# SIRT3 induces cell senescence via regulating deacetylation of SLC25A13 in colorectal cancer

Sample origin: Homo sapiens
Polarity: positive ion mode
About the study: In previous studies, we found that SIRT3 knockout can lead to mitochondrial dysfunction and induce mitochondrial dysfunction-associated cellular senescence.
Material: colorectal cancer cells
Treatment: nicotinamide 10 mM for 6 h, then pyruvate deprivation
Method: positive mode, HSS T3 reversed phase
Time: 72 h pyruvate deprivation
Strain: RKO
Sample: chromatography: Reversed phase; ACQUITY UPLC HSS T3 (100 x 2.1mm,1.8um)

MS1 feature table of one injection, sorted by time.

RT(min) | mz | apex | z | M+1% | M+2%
8.62 | 238.0708 | 2.4e6 | 1 | 15 | 9
8.62 | 414.2467 | 7.7e5 | - | - | -
8.64 | 381.0988 | 1.9e6 | 2 | 40 | -
8.64 | 502.1832 | 7.2e5 | - | - | -
8.64 | 517.1942 | 6.5e5 | - | - | -
8.64 | 162.0035 | 5.7e5 | - | - | -
8.64 | 259.1007 | 4.1e5 | - | - | -
8.64 | 464.2042 | 4.0e5 | - | - | -
8.66 | 453.3415 | 3.8e6 | 1 | 24 | -
8.66 | 252.1219 | 1.7e6 | - | - | -
8.66 | 475.3235 | 9.9e5 | - | - | -
8.66 | 227.1744 | 8.3e5 | - | - | -
8.66 | 303.4370 | 3.2e5 | - | - | -
8.67 | 243.1329 | 8.0e5 | - | - | -
8.67 | 337.1741 | 5.7e5 | - | - | -
8.67 | 231.0424 | 5.4e5 | - | - | -
8.67 | 262.1274 | 4.0e5 | - | - | -
8.69 | 349.1047 | 8.1e5 | - | - | -
8.69 | 991.3054 | 3.7e5 | - | - | -
8.71 | 377.0996 | 8.9e5 | - | - | -
8.71 | 113.0960 | 5.9e5 | - | - | -
8.71 | 470.1573 | 3.6e5 | - | - | -
8.71 | 371.0867 | 3.2e5 | - | - | -
8.72 | 608.6365 | 5.5e5 | - | - | -
8.72 | 991.1801 | 3.4e5 | - | - | -
8.74 | 185.1066 | 7.0e5 | - | - | -
8.74 | 317.2056 | 6.4e5 | - | - | -
8.74 | 348.0687 | 5.8e5 | - | - | -
8.74 | 184.0992 | 4.3e5 | - | - | -
8.74 | 857.1643 | 3.4e5 | - | - | -
8.74 | 991.4305 | 3.2e5 | - | - | -
8.76 | 210.1092 | 6.8e5 | - | - | -
8.76 | 190.0491 | 4.4e5 | - | - | -
8.76 | 183.1849 | 3.2e5 | - | - | -
8.77 | 167.0332 | 2.5e6 | 1 | 10 | -
8.77 | 453.3415 | 1.9e6 | - | - | -
8.77 | 170.1169 | 1.3e6 | - | - | -
8.77 | 188.1274 | 1.1e6 | - | - | -
8.77 | 566.4250 | 1.1e6 | - | - | -
8.77 | 126.0910 | 7.3e5 | - | - | -
